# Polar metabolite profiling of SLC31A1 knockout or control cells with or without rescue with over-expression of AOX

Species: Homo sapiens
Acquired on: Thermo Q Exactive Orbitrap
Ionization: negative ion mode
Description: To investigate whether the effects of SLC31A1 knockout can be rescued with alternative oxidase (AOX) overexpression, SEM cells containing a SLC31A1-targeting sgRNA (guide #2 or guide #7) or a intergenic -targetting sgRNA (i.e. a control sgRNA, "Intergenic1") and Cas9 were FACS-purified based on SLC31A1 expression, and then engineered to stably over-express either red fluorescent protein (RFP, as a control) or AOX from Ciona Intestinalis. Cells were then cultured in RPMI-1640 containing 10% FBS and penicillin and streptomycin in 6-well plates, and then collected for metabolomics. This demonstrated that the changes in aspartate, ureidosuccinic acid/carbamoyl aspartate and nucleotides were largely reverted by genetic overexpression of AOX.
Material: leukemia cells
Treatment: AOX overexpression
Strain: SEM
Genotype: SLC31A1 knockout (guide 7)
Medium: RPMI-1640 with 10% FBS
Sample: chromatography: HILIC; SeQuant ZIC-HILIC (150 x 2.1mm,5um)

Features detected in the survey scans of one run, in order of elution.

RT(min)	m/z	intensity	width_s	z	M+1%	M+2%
7.49	593.119	1.1e5	19	-	-	-
7.49	212.003	1.1e5	34	-	-	-
7.49	347.062	1.1e5	29	-	-	-
7.49	251.998	9.8e4	16	-	-	-
7.49	437.075	8.6e4	23	-	-	-
7.49	460.092	8.6e4	9	-	-	-
7.49	405.085	8.2e4	9	-	-	-
7.49	478.098	7.8e4	18	-	-	-
7.51	224.003	7.6e4	15	-	-	-
7.51	76.970	4.5e5	40	-	-	-
7.51	95.980	2.5e5	39	-	-	-
7.51	382.064	2.2e5	22	-	-	-
7.51	74.025	2.0e5	63	-	-	-
7.51	197.996	1.2e5	7	-	-	-
7.51	241.036	1.2e5	41	-	-	-
7.51	112.012	8.9e4	12	-	-	-
7.51	219.015	8.1e4	10	-	-	-
7.54	106.996	4.1e5	54	-	-	-
7.54	165.020	3.7e5	46	-	-	-
7.54	218.031	2.0e5	34	-	-	-
7.54	130.051	1.4e5	48	-	-	-
7.54	272.944	1.3e5	11	-	-	-
7.54	275.002	1.1e5	27	-	-	-
7.54	270.946	1.0e5	12	-	-	-
7.56	403.062	1.7e5	17	-	-	-
7.56	148.034	1.6e5	66	-	-	-
7.56	571.077	1.4e5	15	1	18	-
7.56	172.958	1.1e5	8	-	-	-
7.56	390.049	1.0e5	19	-	-	-
7.56	388.089	9.7e4	23	-	-	-
7.56	185.112	9.1e4	16	-	-	-
7.56	156.996	8.7e4	6	-	-	-
7.56	367.990	7.8e4	25	-	-	-
7.59	189.052	2.8e5	34	-	-	-
7.59	219.176	2.3e5	46	-	-	-
7.59	197.977	1.7e5	42	-	-	-
7.59	365.073	1.5e5	39	-	-	-
7.59	198.986	1.2e5	46	-	-	-
7.59	171.041	1.1e5	12	-	-	-
7.59	523.075	8.8e4	19	-	-	-
7.59	182.046	8.7e4	9	-	-	-
7.59	505.065	8.1e4	18	-	-	-
7.61	276.988	1.5e6	3	-	-	-
7.61	122.991	1.1e6	6	-	-	-
7.61	260.994	9.5e5	5	-	-	-
7.61	275.980	8.8e5	6	-	-	-
7.61	275.013	8.1e5	3	-	-	-
7.61	362.994	7.5e5	5	-	-	-
7.61	233.048	6.8e5	3	-	-	-
7.61	586.993	6.8e5	5	-	-	-
7.61	274.000	6.3e5	3	-	-	-
7.61	110.991	5.9e5	6	-	-	-
7.61	228.013	5.3e5	6	-	-	-
7.61	426.938	4.2e5	3	-	-	-
7.61	319.049	2.8e5	3	-	-	-
7.61	96.978	2.1e5	25	-	-	-
7.61	200.104	2.0e5	8	-	-	-
7.61	135.986	1.9e5	5	-	-	-
7.61	375.058	1.8e5	28	-	-	-
7.61	247.094	1.7e5	6	-	-	-
7.61	416.948	1.7e5	5	-	-	-
7.61	262.057	1.6e5	21	-	-	-
7.61	408.059	1.4e5	3	-	-	-
7.61	458.040	1.3e5	3	-	-	-
7.61	150.002	1.3e5	19	-	-	-
7.61	157.087	1.2e5	33	-	-	-
7.61	247.064	1.0e5	3	-	-	-
7.61	151.994	9.6e4	21	-	-	-
7.61	293.176	9.4e4	46	-	-	-
7.61	212.057	9.2e4	9	-	-	-
7.61	288.976	7.4e4	6	-	-	-
7.63	272.089	3.4e5	19	1	7	-
7.64	131.018	3.4e5	28	-	-	-
7.64	166.055	1.7e5	45	-	-	-
7.64	377.054	1.3e5	18	-	-	-
7.64	136.994	9.2e4	11	-	-	-
7.66	277.038	1.7e6	17	-	-	-
7.66	433.081	1.1e6	15	1	18	-
7.66	174.013	5.2e5	34	-	-	-
7.66	319.068	4.6e5	24	-	-	-
7.66	362.042	4.4e5	14	-	-	-
7.66	276.041	4.2e5	18	-	-	-
7.66	477.070	3.4e5	17	-	-	-
7.66	91.022	3.4e5	42	-	-	-
7.66	419.085	3.1e5	26	1	25	-
7.66	110.025	2.9e5	70	-	-	-
7.66	234.062	1.7e5	12	-	-	-
7.66	445.100	1.4e5	27	-	-	-
7.66	333.084	1.3e5	37	-	-	-
7.66	87.045	1.1e5	46	-	-	-
7.66	361.058	1.1e5	15	-	-	-
7.66	476.074	1.0e5	13	-	-	-
7.66	360.095	9.5e4	12	-	-	-
7.66	379.069	9.4e4	15	-	-	-
7.66	143.072	9.2e4	11	-	-	-
7.68	381.049	6.9e5	14	-	-	-
7.68	363.075	4.7e5	9	-	-	-
7.68	362.055	3.8e5	15	-	-	-
7.68	432.084	2.8e5	14	-	-	-
7.68	378.050	2.6e5	14	-	-	-
7.68	495.080	1.8e5	16	1	17	-
7.68	402.992	1.6e5	9	1	14	-
7.68	351.075	1.5e5	9	-	-	-
7.68	475.055	8.8e4	15	-	-	-
7.69	86.025	2.8e5	57	-	-	-
7.69	179.056	1.9e5	33	-	-	-
7.69	173.046	1.9e5	14	-	-	-
7.69	373.062	1.8e5	18	-	-	-
7.69	176.028	1.8e5	43	-	-	-
7.69	380.065	1.6e5	18	-	-	-
7.69	256.237	1.3e5	58	-	-	-
7.69	122.007	1.0e5	9	-	-	-
7.69	247.995	8.3e4	12	-	-	-
7.69	218.067	7.9e4	8	-	-	-
7.69	405.048	7.4e4	5	-	-	-
7.71	191.056	5.6e5	12	-	-	-
7.71	213.982	4.3e5	57	-	-	-
7.71	160.992	3.5e5	21	-	-	-
7.71	295.068	2.4e5	15	1	7	-
7.71	278.041	1.8e5	16	-	-	-
7.71	395.065	1.7e5	13	-	-	-
7.71	229.959	1.7e5	14	-	-	-
7.71	132.038	1.6e5	12	-	-	-
7.71	362.080	1.6e5	9	-	-	-
7.71	204.052	1.4e5	12	-	-	-
7.71	84.009	1.2e5	12	-	-	-
7.71	465.070	1.2e5	15	-	-	-
7.71	397.009	1.2e5	9	-	-	-
7.71	192.040	1.1e5	11	-	-	-
7.71	155.035	1.0e5	13	-	-	-
7.71	459.100	1.0e5	27	-	-	-
7.71	205.036	9.4e4	12	-	-	-
7.71	447.078	8.6e4	19	-	-	-
7.71	229.997	8.1e4	9	-	-	-
7.71	405.086	8.1e4	27	-	-	-
7.73	353.009	7.8e5	14	1	14	6
7.73	389.074	5.7e5	28	1	21	-
7.73	449.075	1.5e5	15	-	-	-
7.73	421.080	7.6e4	12	-	-	-
7.74	391.089	7.6e5	24	-	-	-
7.74	327.048	5.6e5	11	1	15	-
7.74	112.988	5.0e5	15	-	-	-
7.74	287.053	4.2e5	13	1	18	-
7.74	223.046	3.4e5	22	-	-	-
7.74	305.024	1.4e5	10	-	-	-
7.74	345.028	1.3e5	12	-	-	-
7.74	197.978	1.0e5	6	-	-	-
7.74	161.046	8.1e4	12	-	-	-
7.76	328.014	1.0e5	9	-	-	-
7.76	380.067	8.3e4	19	-	-	-
7.76	262.018	2.6e5	12	1	17	-
7.76	425.095	2.5e5	22	1	11	-
7.76	111.020	2.2e5	36	-	-	-
7.76	331.049	2.1e5	37	-	-	-
7.76	380.053	1.6e5	15	-	-	-
7.76	175.014	1.0e5	10	-	-	-
7.76	315.035	8.5e4	33	-	-	-
7.78	349.015	2.7e5	13	-	-	-
7.79	228.994	9.5e5	48	-	-	-
7.79	289.057	1.3e5	10	-	-	-
7.79	258.023	1.3e5	14	-	-	-
7.79	189.041	1.2e5	12	-	-	-
7.79	185.987	1.1e5	7	-	-	-
7.79	337.078	9.7e4	6	-	-	-
7.79	313.034	7.8e4	6	-	-	-
7.81	266.999	1.2e5	14	-	-	-
7.81	136.033	6.4e5	10	-	-	-
7.81	283.068	2.6e5	19	-	-	-
7.81	128.983	1.8e5	6	-	-	-
7.81	321.083	1.4e5	16	-	-	-
7.81	102.975	1.3e5	6	-	-	-
7.81	413.095	1.0e5	13	-	-	-
7.81	309.083	8.8e4	17	-	-	-
7.81	243.062	7.5e4	13	-	-	-
7.84	291.053	1.1e6	6	1	12	-
7.84	366.074	1.0e6	6	-	-	-
7.84	71.014	7.5e5	9	-	-	-
7.84	446.991	6.4e5	6	1	21	-
7.84	290.057	3.0e5	3	-	-	-
7.84	189.005	2.6e5	24	-	-	-
7.84	202.036	2.3e5	19	-	-	-
7.84	144.002	2.1e5	10	-	-	-
7.84	267.072	2.0e5	12	-	-	-
7.84	220.984	1.9e5	12	-	-	-
7.84	103.031	1.6e5	4	-	-	-
7.84	339.058	1.5e5	9	-	-	-
7.84	383.084	1.1e5	6	-	-	-
7.84	443.105	9.6e4	4	-	-	-
7.84	231.032	9.5e4	6	-	-	-
7.84	397.063	8.8e4	18	-	-	-
7.86	515.035	3.8e5	7	1	18	14
7.86	365.014	1.8e5	12	-	-	-
7.86	247.063	1.5e5	12	-	-	-
7.86	372.080	1.4e5	19	-	-	-
7.86	349.040	1.3e6	12	1	15	-
7.86	163.017	1.3e6	10	-	-	-
7.86	201.052	9.4e5	10	-	-	-
7.86	163.034	7.0e5	7	-	-	-
7.86	167.021	4.9e5	10	-	-	-
7.86	369.086	4.3e5	7	-	-	-
